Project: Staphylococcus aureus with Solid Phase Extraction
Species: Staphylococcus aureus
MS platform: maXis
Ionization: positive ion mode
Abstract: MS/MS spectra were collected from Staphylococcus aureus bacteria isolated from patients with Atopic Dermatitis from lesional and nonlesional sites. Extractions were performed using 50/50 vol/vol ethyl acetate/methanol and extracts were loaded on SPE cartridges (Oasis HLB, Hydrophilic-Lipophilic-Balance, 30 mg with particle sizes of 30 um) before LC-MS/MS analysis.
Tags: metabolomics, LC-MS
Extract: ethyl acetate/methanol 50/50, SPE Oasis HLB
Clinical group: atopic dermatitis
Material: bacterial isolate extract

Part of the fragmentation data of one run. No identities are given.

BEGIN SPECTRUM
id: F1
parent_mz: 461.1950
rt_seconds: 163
# mass,norm. int. [%]
459.185,29
445.283,38
419.183,29
377.223,26
278.160,32
266.054,25
263.122,39
252.132,24
251.154,29
251.139,25
249.130,50
249.091,36
235.136,36
229.153,29
204.061,25
197.127,100
193.021,32
192.133,29
167.116,40
148.062,29
133.029,27
93.041,35
END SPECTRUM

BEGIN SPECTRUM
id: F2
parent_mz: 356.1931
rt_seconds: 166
# mass,norm. int. [%]
356.191,100
354.169,6
347.098,6
331.214,7
273.151,17
271.136,42
269.103,8
267.200,6
245.133,12
116.887,3
85.019,12
END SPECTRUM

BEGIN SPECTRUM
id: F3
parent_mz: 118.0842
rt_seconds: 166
# mass,norm. int. [%]
118.308,8
118.211,4
118.084,100
END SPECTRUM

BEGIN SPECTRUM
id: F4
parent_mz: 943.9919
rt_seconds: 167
# mass,norm. int. [%]
943.992,100
877.132,7
806.500,5
744.308,6
739.323,4
700.333,10
677.971,4
670.218,5
665.295,5
653.203,4
595.259,6
491.977,4
473.262,6
452.183,9
424.480,10
418.146,7
415.157,5
411.180,6
340.077,11
330.081,7
310.123,9
218.279,5
END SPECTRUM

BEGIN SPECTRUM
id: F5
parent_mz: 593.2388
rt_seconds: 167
# mass,norm. int. [%]
593.239,100
591.350,12
590.367,3
590.316,8
575.315,7
543.954,12
530.295,7
521.996,7
399.266,8
351.172,3
347.118,9
332.143,6
332.125,7
316.140,8
267.102,7
239.077,8
222.992,9
217.103,9
211.105,9
203.103,9
198.083,10
170.053,6
END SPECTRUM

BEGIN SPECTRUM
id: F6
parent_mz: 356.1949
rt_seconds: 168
# mass,norm. int. [%]
356.197,100
344.177,2
337.068,9
244.111,8
216.150,11
213.129,10
END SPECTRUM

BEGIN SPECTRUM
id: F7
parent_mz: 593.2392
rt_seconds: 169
# mass,norm. int. [%]
593.242,100
591.343,4
584.289,4
431.201,5
417.170,5
408.204,6
403.163,6
375.179,4
367.889,3
350.234,4
343.130,4
327.184,4
325.211,3
306.989,4
285.084,4
267.100,4
250.018,7
245.138,3
238.090,7
202.105,4
171.077,4
168.101,3
END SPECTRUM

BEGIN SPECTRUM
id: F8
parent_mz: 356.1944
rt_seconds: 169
# mass,norm. int. [%]
356.198,100
337.062,8
332.118,11
317.190,8
199.038,10
187.061,6
129.108,14
END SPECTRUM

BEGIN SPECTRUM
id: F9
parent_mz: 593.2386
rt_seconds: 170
# mass,norm. int. [%]
593.233,100
591.255,13
590.318,11
545.946,14
529.919,8
511.274,12
472.182,10
454.124,11
413.214,9
403.159,13
364.085,10
331.214,10
327.164,5
316.155,11
301.100,15
293.952,13
282.139,5
273.144,3
245.109,8
201.106,11
127.097,8
END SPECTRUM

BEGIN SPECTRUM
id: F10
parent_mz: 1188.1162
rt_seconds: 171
# mass,norm. int. [%]
1070.438,4
945.964,4
945.022,4
944.981,5
944.857,5
943.991,75
943.840,4
943.791,6
792.736,3
744.201,6
693.079,7
649.988,5
642.017,9
637.290,4
615.946,4
601.307,7
556.197,4
495.954,6
386.843,7
268.114,29
267.113,100
140.070,9
END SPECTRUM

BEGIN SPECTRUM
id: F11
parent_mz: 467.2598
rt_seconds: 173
# mass,norm. int. [%]
467.261,100
464.140,4
442.284,4
429.230,7
422.125,5
400.951,8
384.223,5
382.908,9
382.205,18
314.120,7
301.189,7
297.156,14
258.025,7
255.069,5
223.155,8
193.098,6
192.022,8
END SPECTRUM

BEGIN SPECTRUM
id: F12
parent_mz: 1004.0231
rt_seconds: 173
# mass,norm. int. [%]
968.535,8
946.037,8
945.986,12
944.984,17
943.990,100
943.893,16
943.812,14
921.983,11
688.002,25
663.299,10
536.231,9
527.750,10
480.094,18
447.049,10
440.931,16
344.153,13
336.067,21
325.799,14
269.107,12
249.103,20
240.130,15
155.987,16
END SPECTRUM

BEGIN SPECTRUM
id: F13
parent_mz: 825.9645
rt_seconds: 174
# mass,norm. int. [%]
825.974,100
729.338,7
712.275,9
694.947,19
581.907,7
566.972,11
540.939,11
492.901,8
469.942,12
469.898,6
431.939,6
419.049,8
390.981,11
351.982,7
342.836,9
336.893,7
284.882,8
266.875,11
263.898,6
247.903,6
245.889,7
175.988,9
END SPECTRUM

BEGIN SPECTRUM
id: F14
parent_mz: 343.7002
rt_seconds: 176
# mass,norm. int. [%]
337.183,12
326.020,9
311.178,17
278.146,10
275.135,9
269.183,9
249.133,10
242.188,7
240.990,17
232.876,7
229.155,100
217.134,11
215.123,3
214.127,30
163.074,6
86.079,9
END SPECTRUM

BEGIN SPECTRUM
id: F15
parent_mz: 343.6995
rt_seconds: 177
# mass,norm. int. [%]
311.185,12
309.185,8
284.190,10
283.110,8
277.170,11
230.158,10
229.153,100
228.992,11
227.097,9
218.132,9
217.130,16
214.130,14
214.090,8
197.104,40
186.141,8
186.124,7
183.144,14
172.107,9
169.105,24
164.079,10
154.094,10
113.067,10
END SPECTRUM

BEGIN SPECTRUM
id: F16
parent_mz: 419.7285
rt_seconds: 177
# mass,norm. int. [%]
365.209,11
343.199,7
337.228,6
313.210,5
302.150,5
290.143,6
287.682,7
257.128,6
253.145,5
252.136,5
245.125,14
240.166,19
235.144,9
231.111,13
230.112,100
230.050,6
218.139,5
217.133,14
215.139,9
213.083,6
195.109,8
167.075,6
END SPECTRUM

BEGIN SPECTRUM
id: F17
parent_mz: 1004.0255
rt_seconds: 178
# mass,norm. int. [%]
985.306,7
984.968,8
969.508,11
950.734,7
944.995,35
943.992,100
904.402,6
895.701,6
702.736,8
624.309,9
622.045,9
621.900,6
568.325,10
518.766,13
513.199,12
501.230,8
402.172,11
374.897,9
317.129,10
265.120,9
223.902,10
173.137,12
END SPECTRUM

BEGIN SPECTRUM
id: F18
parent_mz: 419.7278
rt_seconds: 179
# mass,norm. int. [%]
401.174,3
366.174,3
365.224,13
365.004,4
338.220,4
337.222,13
320.191,4
302.149,3
284.139,7
253.133,3
252.130,4
237.146,3
231.116,19
230.112,100
218.131,3
217.136,7
213.086,3
183.148,5
173.123,3
167.069,3
133.062,5
86.090,3
END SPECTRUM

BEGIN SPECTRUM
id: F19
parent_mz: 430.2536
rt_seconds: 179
# mass,norm. int. [%]
408.134,23
405.203,48
389.154,23
365.216,30
359.205,45
352.920,38
337.151,25
328.982,22
311.204,19
308.148,24
292.129,30
286.140,36
262.140,24
246.140,20
245.131,57
231.100,27
230.114,51
220.050,24
217.129,100
216.122,83
171.112,13
120.076,45
END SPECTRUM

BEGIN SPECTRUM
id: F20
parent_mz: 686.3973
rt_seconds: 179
# mass,norm. int. [%]
686.401,100
669.321,12
653.374,11
630.284,14
574.055,13
510.242,13
480.198,16
476.262,13
466.232,11
428.210,11
405.073,15
389.481,16
341.164,12
313.089,13
286.175,14
235.115,11
229.145,11
217.107,12
207.126,16
181.094,11
169.108,12
159.060,13
END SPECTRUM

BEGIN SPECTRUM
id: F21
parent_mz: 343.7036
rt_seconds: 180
# mass,norm. int. [%]
339.926,11
338.879,15
311.194,22
297.107,12
280.088,12
268.089,12
231.794,4
231.146,7
229.158,100
214.134,44
214.103,11
197.096,10
183.069,7
178.130,9
169.113,15
142.098,20
114.099,13
110.075,18
END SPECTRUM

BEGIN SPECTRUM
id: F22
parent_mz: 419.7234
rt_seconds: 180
# mass,norm. int. [%]
366.235,12
365.219,20
338.220,18
337.228,24
285.152,9
252.133,20
246.133,9
245.111,11
232.128,9
231.115,22
231.035,10
230.112,100
230.079,19
230.055,23
224.040,10
218.142,12
217.129,20
173.128,20
156.061,12
155.079,13
151.971,13
120.077,13
END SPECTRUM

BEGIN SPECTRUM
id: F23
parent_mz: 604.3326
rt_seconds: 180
# mass,norm. int. [%]
557.329,12
556.311,21
555.306,100
537.278,8
522.277,8
468.246,10
453.245,18
367.202,8
357.187,10
340.158,39
308.191,12
248.120,32
228.119,8
227.118,11
226.118,16
226.100,12
212.118,8
211.143,10
183.156,9
181.058,16
173.125,17
147.077,12
END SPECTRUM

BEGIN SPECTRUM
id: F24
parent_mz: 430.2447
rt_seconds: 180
# mass,norm. int. [%]
430.239,55
428.222,16
408.300,12
387.082,9
359.211,11
357.902,13
327.201,14
258.018,17
252.135,10
246.113,17
245.123,32
242.137,19
220.112,4
217.168,6
217.134,29
216.119,100
216.013,13
206.131,22
156.060,23
END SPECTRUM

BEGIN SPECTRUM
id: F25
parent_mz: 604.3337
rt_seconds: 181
# mass,norm. int. [%]
557.310,10
556.316,44
555.311,100
537.301,9
458.261,8
453.248,8
435.234,8
409.227,7
340.160,32
323.118,11
308.190,8
308.161,14
268.163,7
252.188,8
248.125,50
227.123,7
226.120,22
213.092,7
211.144,8
173.128,17
147.076,26
130.050,9
END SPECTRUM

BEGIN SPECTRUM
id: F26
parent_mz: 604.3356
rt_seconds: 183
# mass,norm. int. [%]
556.305,21
555.313,100
537.305,12
515.047,9
459.292,13
454.210,8
453.243,10
431.170,9
426.242,8
408.183,10
399.248,11
357.207,10
356.201,9
340.156,14
248.121,27
243.110,12
241.078,12
231.047,8
226.113,29
201.123,17
184.155,10
147.074,18
END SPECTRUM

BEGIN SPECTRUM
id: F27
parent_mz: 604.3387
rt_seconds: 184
# mass,norm. int. [%]
559.248,14
556.309,27
555.305,100
540.284,16
453.240,20
440.113,12
425.257,12
409.245,14
343.188,13
340.158,31
257.053,11
249.112,11
248.130,15
231.093,12
226.118,20
223.234,15
219.140,14
204.099,13
200.138,16
173.121,12
147.089,17
130.047,30
END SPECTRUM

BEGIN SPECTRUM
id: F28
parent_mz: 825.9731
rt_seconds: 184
# mass,norm. int. [%]
822.026,54
804.985,54
789.987,55
782.354,63
714.259,58
693.945,62
677.946,67
655.972,71
581.934,80
455.228,58
324.160,61
322.111,70
321.926,100
310.078,66
263.919,58
263.892,76
263.088,58
245.888,63
241.945,97
235.120,63
228.907,92
173.078,59
END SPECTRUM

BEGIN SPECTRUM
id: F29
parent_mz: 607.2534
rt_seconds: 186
# mass,norm. int. [%]
607.258,100
557.335,13
556.328,13
555.311,29
511.223,11
505.191,17
445.206,11
436.206,12
426.225,12
410.251,15
340.159,25
294.185,11
248.131,18
245.100,10
236.960,14
236.146,12
231.091,12
225.099,14
215.138,11
211.143,29
201.114,20
147.075,37
END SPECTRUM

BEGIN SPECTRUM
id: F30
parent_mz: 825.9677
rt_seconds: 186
# mass,norm. int. [%]
825.964,100
706.220,13
702.282,11
695.944,10
631.282,12
592.149,11
583.322,10
561.910,10
469.919,23
467.879,11
451.904,10
425.985,12
413.958,10
317.916,11
316.122,11
296.128,11
263.899,12
247.891,12
245.881,21
239.075,17
229.163,11
173.074,18
END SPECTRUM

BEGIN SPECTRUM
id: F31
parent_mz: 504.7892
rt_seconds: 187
# mass,norm. int. [%]
502.184,6
474.244,6
468.246,12
404.221,6
339.211,10
329.176,7
314.198,6
308.164,9
271.133,9
253.096,5
243.127,12
231.109,12
230.110,100
227.128,6
217.078,7
213.100,6
213.079,6
212.117,6
203.093,6
201.124,6
131.929,10
98.057,7
END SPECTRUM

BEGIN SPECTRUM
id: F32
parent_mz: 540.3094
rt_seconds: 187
# mass,norm. int. [%]
527.279,18
518.996,25
509.820,33
501.235,26
428.241,28
424.971,36
378.882,20
325.188,21
316.191,20
262.030,23
235.070,19
229.129,24
228.137,52
219.143,17
216.141,30
215.136,100
211.141,20
201.133,23
200.135,65
165.922,17
150.015,17
126.053,19
END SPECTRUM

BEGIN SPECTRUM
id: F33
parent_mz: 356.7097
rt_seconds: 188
# mass,norm. int. [%]
355.198,8
337.190,16
336.218,13
334.003,14
295.184,8
268.119,8
248.718,6
244.170,12
240.141,23
240.074,10
230.164,15
229.152,100
223.116,15
217.129,17
217.060,13
213.163,9
212.156,5
197.110,13
193.005,11
181.097,13
154.023,13
152.078,10
END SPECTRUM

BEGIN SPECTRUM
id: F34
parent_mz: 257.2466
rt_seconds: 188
# mass,norm. int. [%]
257.243,100
253.947,12
235.993,11
157.078,13
89.061,12
83.084,11
END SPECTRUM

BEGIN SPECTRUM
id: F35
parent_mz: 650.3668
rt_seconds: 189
# mass,norm. int. [%]
650.376,28
536.260,18
522.296,19
468.238,24
428.204,21
410.189,16
396.235,30
364.180,33
363.179,19
359.164,23
335.176,20
331.162,31
314.131,22
283.154,18
278.137,18
237.124,17
232.163,18
231.100,21
230.115,100
217.129,21
213.083,25
120.078,20
END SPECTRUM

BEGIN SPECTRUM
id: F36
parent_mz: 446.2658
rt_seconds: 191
# mass,norm. int. [%]
438.208,21
430.082,34
342.793,39
340.196,25
340.156,18
332.196,19
331.222,26
327.212,49
326.211,49
326.163,32
323.134,18
309.107,25
287.039,30
248.117,53
229.154,100
211.139,58
200.133,27
190.092,31
184.151,30
165.105,36
END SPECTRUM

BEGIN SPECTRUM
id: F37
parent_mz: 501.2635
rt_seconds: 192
# mass,norm. int. [%]
484.279,4
438.212,4
372.218,4
369.118,4
365.223,5
337.233,9
329.196,10
308.161,5
293.079,4
290.145,4
269.157,5
261.116,4
232.109,5
231.115,11
230.110,100
229.151,13
217.136,10
213.075,6
211.144,5
204.137,5
183.116,3
124.076,6
END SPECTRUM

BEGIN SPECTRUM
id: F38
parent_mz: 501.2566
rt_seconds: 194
# mass,norm. int. [%]
436.231,4
370.215,4
365.215,4
356.260,4
337.224,11
301.189,4
268.203,4
261.127,4
238.120,5
231.117,8
230.111,100
226.081,4
217.130,8
214.178,4
213.079,5
201.116,6
189.108,4
183.150,7
174.129,5
173.131,4
169.130,3
120.079,4
END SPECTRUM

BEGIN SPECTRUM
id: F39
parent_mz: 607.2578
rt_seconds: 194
# mass,norm. int. [%]
607.253,100
581.199,8
572.231,5
567.277,7
546.082,7
474.241,5
459.054,7
417.173,17
403.152,12
376.198,10
361.179,7
343.324,8
342.191,9
326.214,7
284.185,9
279.177,9
236.133,9
230.074,7
197.080,14
184.148,11
166.066,10
117.063,9
END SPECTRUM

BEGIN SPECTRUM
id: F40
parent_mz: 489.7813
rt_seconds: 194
# mass,norm. int. [%]
454.239,8
453.242,20
428.178,7
409.223,15
390.730,15
341.160,12
340.164,44
337.197,11
327.206,17
326.206,100
326.164,7
293.164,14
229.154,32
227.119,8
226.083,15
213.112,8
201.123,30
198.125,9
174.129,7
173.126,44
169.047,9
163.087,6
END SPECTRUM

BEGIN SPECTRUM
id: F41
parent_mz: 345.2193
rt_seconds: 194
# mass,norm. int. [%]
343.163,8
331.196,3
331.170,4
319.216,4
301.147,6
252.153,3
251.149,55
249.093,5
234.066,3
233.140,5
230.165,4
229.154,100
229.115,7
225.165,6
223.155,23
223.123,4
211.136,7
194.116,5
183.143,4
178.127,7
116.071,13
110.069,21
END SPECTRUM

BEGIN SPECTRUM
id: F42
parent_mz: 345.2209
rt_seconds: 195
# mass,norm. int. [%]
345.224,4
320.204,6
319.212,4
302.194,4
285.094,5
254.153,5
252.156,12
251.148,73
251.119,14
233.122,4
230.159,10
229.151,100
227.158,5
224.155,12
223.150,27
211.140,9
178.134,13
178.111,4
167.159,5
138.064,5
132.106,8
110.070,22
END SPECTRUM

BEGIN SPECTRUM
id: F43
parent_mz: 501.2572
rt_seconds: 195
# mass,norm. int. [%]
418.265,6
396.138,5
365.213,11
340.227,6
337.217,11
298.134,5
252.139,7
248.900,8
245.130,18
231.115,19
230.111,100
230.079,12
217.134,9
215.138,18
213.082,13
201.126,6
188.107,5
183.151,10
175.143,6
173.130,10
120.083,7
116.071,10
END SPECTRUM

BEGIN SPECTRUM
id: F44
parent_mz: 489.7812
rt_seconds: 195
# mass,norm. int. [%]
460.218,7
453.231,10
437.224,7
404.192,8
392.197,7
341.164,14
340.160,26
338.174,8
327.209,21
326.208,100
316.135,7
250.127,9
243.109,7
233.033,8
230.154,16
229.152,23
229.103,9
226.108,7
218.109,7
173.128,19
128.102,10
98.060,9
END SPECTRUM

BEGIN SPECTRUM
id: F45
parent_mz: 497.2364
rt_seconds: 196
# mass,norm. int. [%]
477.195,17
455.248,11
376.186,18
363.204,11
358.131,43
358.101,10
303.298,12
302.132,13
269.049,10
244.097,17
233.122,11
226.075,10
209.060,14
207.123,15
167.046,10
157.058,11
137.073,11
136.076,17
120.082,13
117.073,10
116.069,100
84.047,10
END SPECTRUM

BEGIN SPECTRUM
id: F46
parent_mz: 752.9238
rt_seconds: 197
# mass,norm. int. [%]
655.353,10
654.372,32
653.357,100
638.353,23
635.332,10
611.365,12
545.287,21
523.264,13
454.246,10
453.241,22
427.241,13
426.274,19
381.240,12
340.157,36
316.183,10
312.177,12
308.191,11
296.120,9
230.113,9
215.135,94
195.114,14
194.120,10
END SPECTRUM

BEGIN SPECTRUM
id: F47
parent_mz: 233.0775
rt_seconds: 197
# mass,norm. int. [%]
233.079,100
191.109,6
132.977,13
END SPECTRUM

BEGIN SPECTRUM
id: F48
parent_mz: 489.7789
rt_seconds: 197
# mass,norm. int. [%]
407.183,13
372.194,17
361.041,19
348.252,13
340.161,36
340.135,13
339.161,15
327.216,29
326.207,100
270.003,17
251.970,17
249.189,24
243.113,25
230.151,14
229.158,65
229.115,26
226.119,26
226.076,15
201.131,14
201.111,12
173.129,66
155.078,22
END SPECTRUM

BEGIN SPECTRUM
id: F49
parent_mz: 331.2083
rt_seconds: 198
# mass,norm. int. [%]
331.208,100
329.187,3
290.032,9
233.072,11
213.114,5
END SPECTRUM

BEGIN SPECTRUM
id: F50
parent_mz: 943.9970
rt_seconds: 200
# mass,norm. int. [%]
943.986,100
941.412,8
935.484,5
866.056,6
860.317,6
848.263,7
844.041,5
807.336,5
767.353,10
748.930,6
736.988,12
656.997,4
647.390,9
586.188,6
579.102,4
575.308,4
543.286,8
501.261,5
498.243,4
396.070,3
358.242,5
345.092,5
END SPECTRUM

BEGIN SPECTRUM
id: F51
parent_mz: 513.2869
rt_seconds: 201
# mass,norm. int. [%]
486.279,3
472.293,5
456.265,6
455.268,10
455.214,3
427.252,4
414.205,3
375.228,4
355.160,5
342.177,16
246.116,11
245.112,100
233.168,3
218.132,6
217.124,4
209.089,4
200.144,5
199.144,22
199.111,5
195.103,3
171.151,13
167.118,3
END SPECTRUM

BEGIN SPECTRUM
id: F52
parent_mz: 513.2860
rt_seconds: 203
# mass,norm. int. [%]
484.313,9
472.336,15
470.979,12
456.257,11
455.267,8
424.094,16
410.145,7
371.099,8
355.171,10
344.166,10
342.175,28
322.165,7
315.113,10
245.116,100
243.027,9
242.153,13
228.126,9
199.145,21
199.120,12
197.123,13
171.154,11
149.063,10
END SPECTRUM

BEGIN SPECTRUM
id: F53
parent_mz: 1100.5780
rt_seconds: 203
# mass,norm. int. [%]
898.468,22
838.471,20
762.080,28
596.338,30
594.323,76
515.240,17
508.191,18
486.168,26
417.207,17
365.217,100
337.221,60
263.135,32
252.130,46
245.126,47
239.173,17
235.149,24
231.119,24
230.107,36
217.135,29
186.124,25
184.104,16
183.141,22
END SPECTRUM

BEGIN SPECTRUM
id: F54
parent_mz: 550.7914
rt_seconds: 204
# mass,norm. int. [%]
543.962,14
513.297,11
508.113,11
437.312,14
339.230,12
337.223,22
324.227,11
320.913,12
297.195,11
285.206,13
247.075,9
235.118,13
230.109,100
224.944,10
217.129,10
213.085,11
183.078,15
169.143,9
168.074,11
167.034,9
133.968,9
131.974,12
END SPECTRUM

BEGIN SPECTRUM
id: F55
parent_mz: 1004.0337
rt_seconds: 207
# mass,norm. int. [%]
946.466,7
945.042,7
944.989,26
944.050,25
943.988,100
943.922,16
943.855,6
943.716,6
886.637,9
841.349,17
678.163,9
678.107,6
661.613,12
654.396,15
622.235,7
585.258,7
494.208,6
455.960,11
410.934,11
380.828,19
320.083,6
83.021,12
END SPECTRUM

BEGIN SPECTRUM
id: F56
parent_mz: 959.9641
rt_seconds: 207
# mass,norm. int. [%]
959.962,100
958.029,27
956.545,17
950.064,15
922.010,9
903.382,14
797.322,9
747.806,13
706.806,10
677.980,11
543.950,17
513.986,16
467.944,17
462.978,18
415.211,14
341.188,12
289.022,14
282.864,17
270.978,12
246.128,11
216.918,13
166.060,12
END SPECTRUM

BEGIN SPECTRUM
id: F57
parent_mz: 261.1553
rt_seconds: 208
# mass,norm. int. [%]
261.156,100
259.079,7
237.951,8
234.168,12
233.162,8
216.103,8
189.146,4
188.147,13
179.969,11
150.817,5
120.077,6
99.082,7
86.093,11
END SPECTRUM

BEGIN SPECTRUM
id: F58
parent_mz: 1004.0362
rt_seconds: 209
# mass,norm. int. [%]
957.359,7
945.014,22
944.585,8
943.989,100
937.208,6
837.420,7
795.343,10
789.984,7
719.078,8
679.967,12
666.013,14
662.331,7
645.970,11
562.270,9
560.726,6
496.847,12
491.872,8
382.069,16
286.171,13
280.187,8
83.022,17
80.948,17
END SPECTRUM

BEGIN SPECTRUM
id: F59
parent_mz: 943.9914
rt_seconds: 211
# mass,norm. int. [%]
944.002,100
855.012,4
828.464,4
740.311,5
653.346,2
527.284,6
527.260,6
525.267,9
498.867,2
434.818,6
409.280,4
369.150,7
367.072,14
363.166,5
82.105,6
END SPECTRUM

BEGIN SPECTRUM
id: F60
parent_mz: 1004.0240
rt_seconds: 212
# mass,norm. int. [%]
950.256,14
945.996,13
945.040,21
944.977,30
944.921,9
943.995,100
941.885,13
922.019,12
913.066,17
908.571,10
838.352,11
752.766,16
717.240,9
596.698,11
449.183,15
438.210,12
433.222,14
331.148,13
278.909,9
252.137,11
240.091,22
230.113,12
END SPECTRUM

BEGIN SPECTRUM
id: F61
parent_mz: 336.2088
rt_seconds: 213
# mass,norm. int. [%]
315.184,11
314.181,20
296.194,28
294.184,15
279.175,26
266.188,9
245.126,18
218.131,14
217.134,42
217.110,16
200.148,10
199.142,51
195.111,59
195.083,9
171.147,66
167.115,22
133.101,10
132.099,98
126.055,16
120.080,100
98.058,12
86.095,38
END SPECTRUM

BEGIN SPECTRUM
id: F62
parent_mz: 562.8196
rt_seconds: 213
# mass,norm. int. [%]
555.324,8
472.286,8
472.239,15
463.752,10
455.259,19
428.272,7
427.268,14
345.181,19
344.179,100
343.184,9
342.178,16
326.170,13
245.127,26
230.119,6
229.120,6
227.102,24
217.129,6
199.142,41
199.107,20
171.148,25
167.112,6
118.086,37
END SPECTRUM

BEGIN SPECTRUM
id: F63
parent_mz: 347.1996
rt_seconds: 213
# mass,norm. int. [%]
296.103,6
287.204,8
285.119,5
285.058,4
267.179,9
245.132,12
237.128,9
235.104,26
233.181,6
221.124,6
217.132,9
217.088,4
200.146,9
199.143,53
188.067,5
177.099,7
172.153,11
171.145,100
171.112,8
150.053,17
143.157,6
132.102,5
END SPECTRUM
